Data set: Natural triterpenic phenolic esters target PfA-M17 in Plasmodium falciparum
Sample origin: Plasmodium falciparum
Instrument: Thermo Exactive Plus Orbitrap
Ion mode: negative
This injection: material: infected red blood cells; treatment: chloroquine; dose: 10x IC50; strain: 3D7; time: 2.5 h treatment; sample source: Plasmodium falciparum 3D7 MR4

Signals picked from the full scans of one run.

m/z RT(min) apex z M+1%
87.044 1.39 5.3e6 - -
87.044 1.45 4.5e6 - -
420.155 1.47 4.7e6 1 14
140.011 1.48 6.0e6 - -
242.078 1.50 2.9e7 1 8
168.042 1.50 6.9e6 1 5
141.016 1.52 1.4e7 1 4
140.011 1.52 5.8e6 - -
141.016 1.61 1.5e7 - -
116.071 1.62 5.3e6 - -
116.071 1.63 7.6e6 - -
116.071 1.64 9.3e6 1 6
116.071 1.66 1.0e7 1 6
198.074 1.67 4.6e6 1 8
141.016 1.73 1.5e7 1 5
141.016 1.76 1.5e7 1 5
141.016 1.81 1.4e7 - -
141.016 1.90 1.3e7 - -
141.016 1.96 1.2e7 - -
141.016 1.99 1.3e7 - -
148.043 1.99 6.3e6 1 2
148.043 2.05 1.5e7 1 6
148.043 2.10 8.8e6 - -
141.016 2.24 8.6e6 - -
141.016 2.29 9.5e6 - -
141.016 2.40 8.5e6 - -
141.016 2.48 7.3e6 - -
130.086 2.50 4.5e7 - -
212.089 2.50 4.8e6 1 0
130.086 2.51 6.1e7 1 0
212.089 2.53 4.8e6 1 0
130.086 2.54 6.5e7 1 6
141.016 2.66 6.3e6 - -
253.085 2.67 4.3e6 1 9
130.086 2.74 7.8e7 1 0
131.090 2.74 5.0e6 1 2
131.090 2.76 5.1e6 1 2
130.086 2.80 7.4e7 - -
180.066 2.83 2.4e7 1 10
141.016 2.83 4.9e6 - -
130.087 2.90 1.5e7 - -
135.030 2.92 6.8e6 - -
135.030 2.96 1.0e7 1 5
135.031 2.98 1.0e7 1 5
141.016 3.01 6.4e6 - -
141.016 3.07 6.5e6 - -
141.016 3.10 7.0e6 - -
141.016 3.22 7.2e6 - -
141.016 3.26 7.3e6 - -
141.016 3.33 7.2e6 - -
141.016 3.44 6.7e6 - -
146.045 3.62 7.3e7 - -
318.172 3.62 4.6e6 1 20
146.045 3.66 1.4e8 1 7
128.035 3.66 7.2e6 - -
146.045 3.69 1.5e8 1 6
128.035 3.71 1.0e7 1 5
146.045 3.75 2.3e8 1 0
147.048 3.75 1.4e7 1 15
128.035 3.75 1.2e7 1 6
315.079 3.76 8.1e6 1 11
293.097 3.76 4.5e6 1 11
146.045 3.80 2.0e8 - -
128.035 3.86 6.2e6 1 8
146.045 3.87 9.0e7 - -
146.045 3.89 8.0e7 - -
146.045 3.96 3.3e7 - -
132.029 4.00 1.4e7 - -
132.029 4.05 3.5e7 1 3
132.029 4.10 5.2e7 - -
132.029 4.13 6.4e7 - -
132.029 4.16 7.4e7 1 0
137.040 4.16 6.8e6 1 0
137.040 4.18 6.9e6 - -
132.029 4.23 6.2e7 - -
132.029 4.28 3.5e7 - -
141.016 4.55 4.9e6 - -
141.016 4.62 5.1e6 1 5
141.016 4.74 5.1e6 - -
141.016 4.89 4.9e6 - -
141.016 4.93 4.9e6 - -
141.016 5.02 5.1e6 - -
141.016 5.10 4.6e6 - -
141.016 5.34 4.6e6 - -
141.016 5.38 4.4e6 - -
141.016 5.43 4.5e6 - -
141.016 5.48 5.0e6 - -
141.016 5.62 4.8e6 - -
195.050 5.80 7.0e6 1 0
141.016 5.80 5.1e6 - -
425.079 5.80 4.7e6 1 14
141.016 5.90 4.8e6 - -
141.016 5.96 4.6e6 - -
141.016 6.02 4.4e6 - -
164.071 6.07 2.2e7 1 10
164.071 6.14 1.1e7 - -
247.092 6.47 5.8e6 1 10
141.016 6.90 4.6e6 - -
141.016 6.97 5.1e6 - -
445.051 7.04 6.0e6 1 12
